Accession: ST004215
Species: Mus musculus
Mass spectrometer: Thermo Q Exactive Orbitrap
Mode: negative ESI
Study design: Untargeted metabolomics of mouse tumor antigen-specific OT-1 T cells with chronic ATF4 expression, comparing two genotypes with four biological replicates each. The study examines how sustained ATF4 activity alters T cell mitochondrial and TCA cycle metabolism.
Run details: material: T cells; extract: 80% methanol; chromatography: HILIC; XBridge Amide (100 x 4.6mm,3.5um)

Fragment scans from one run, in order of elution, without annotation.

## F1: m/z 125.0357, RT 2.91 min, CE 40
m/z = 125.036 117.907 88.687 73.178 63.756 53.394 55.679 54.077 50.697 51.819
relative abundance = 100 9 9 8 7 7 7 7 7 7

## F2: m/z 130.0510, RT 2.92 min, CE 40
m/z = 106.787 109.533 88.320 108.330 52.178
relative abundance = 100 90 85 84 78

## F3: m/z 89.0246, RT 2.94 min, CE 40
m/z = 89.025 64.986 53.015 64.971 51.002
relative abundance = 100 2 2 2 2

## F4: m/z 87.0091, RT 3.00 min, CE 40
m/z = 87.009 54.019 80.052
relative abundance = 100 16 14

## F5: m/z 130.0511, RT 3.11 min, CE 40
m/z = 51.811 119.426 74.144
relative abundance = 100 96 88

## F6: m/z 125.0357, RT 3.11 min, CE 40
m/z = 125.036 54.325 53.184 59.430
relative abundance = 100 11 11 10

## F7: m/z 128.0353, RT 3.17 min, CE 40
m/z = 128.035 120.884 104.039
relative abundance = 100 3 3

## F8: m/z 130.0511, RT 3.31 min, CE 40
m/z = 83.902 86.984 92.583 50.549 58.886 73.152
relative abundance = 100 92 91 82 82 80

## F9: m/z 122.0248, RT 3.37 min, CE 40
m/z = 78.035 122.025 94.030 99.929
relative abundance = 100 53 10 4

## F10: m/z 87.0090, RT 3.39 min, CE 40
m/z = 87.009 67.717 66.917 51.440 55.092
relative abundance = 100 14 13 13 13

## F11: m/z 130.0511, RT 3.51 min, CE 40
m/z = 85.066 98.932 84.501 62.194 52.872
relative abundance = 100 79 77 71 64

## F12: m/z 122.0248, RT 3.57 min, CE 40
m/z = 78.035 122.025 94.030 93.035
relative abundance = 100 53 8 4

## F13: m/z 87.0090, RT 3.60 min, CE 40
m/z = 87.009 82.043 57.708 51.425
relative abundance = 100 14 13 12

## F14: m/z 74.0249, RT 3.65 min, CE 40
m/z = 74.025 57.993
relative abundance = 100 10

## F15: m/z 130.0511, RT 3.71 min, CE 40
m/z = 116.195 63.508 101.052 69.546 60.433 51.041
relative abundance = 100 95 94 88 83 71

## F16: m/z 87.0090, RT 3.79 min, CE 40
m/z = 87.009 84.990 71.406
relative abundance = 100 17 14

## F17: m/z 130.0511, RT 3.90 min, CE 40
m/z = 125.731 82.389 57.188 61.259
relative abundance = 100 97 91 77

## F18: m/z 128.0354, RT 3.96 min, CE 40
m/z = 128.035 108.047 95.287 77.178 59.162 50.862
relative abundance = 100 3 3 2 2 2

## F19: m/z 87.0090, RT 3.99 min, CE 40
m/z = 87.009 60.328 56.224 59.014 81.412
relative abundance = 100 16 15 14 14

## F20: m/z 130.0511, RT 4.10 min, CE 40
m/z = 85.066 82.108 81.968
relative abundance = 100 73 72

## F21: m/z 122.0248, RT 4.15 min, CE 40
m/z = 78.035 78.043 122.025 77.040 74.873
relative abundance = 100 46 33 9 6

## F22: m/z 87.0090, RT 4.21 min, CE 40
m/z = 87.009 57.938 59.951
relative abundance = 100 13 13

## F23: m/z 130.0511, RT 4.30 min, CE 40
m/z = 79.023 57.998 52.078 104.000
relative abundance = 100 96 92 92

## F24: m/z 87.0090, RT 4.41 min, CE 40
m/z = 87.009 79.385 61.813 69.528
relative abundance = 100 11 11 10

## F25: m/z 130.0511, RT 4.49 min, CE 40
m/z = 116.217 84.082 70.127 84.160 55.385 68.999 52.589
relative abundance = 100 99 92 86 84 79 69

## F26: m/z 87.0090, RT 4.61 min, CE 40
m/z = 87.009 50.147 50.470 68.323
relative abundance = 100 17 17 15

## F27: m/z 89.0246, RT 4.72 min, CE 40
m/z = 89.025 71.014 81.979 67.664 51.515 65.534
relative abundance = 100 4 3 2 2 2

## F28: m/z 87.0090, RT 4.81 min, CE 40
m/z = 87.009 74.332 50.003 51.128 55.405
relative abundance = 100 15 14 12 11

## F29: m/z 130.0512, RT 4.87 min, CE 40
m/z = 66.419 111.330 60.896 100.452 100.039 80.310 51.338 62.348
relative abundance = 100 93 88 84 81 76 65 64

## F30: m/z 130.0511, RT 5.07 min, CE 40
m/z = 118.782 83.533 87.041 58.774 69.474 53.592
relative abundance = 100 88 88 81 78 69
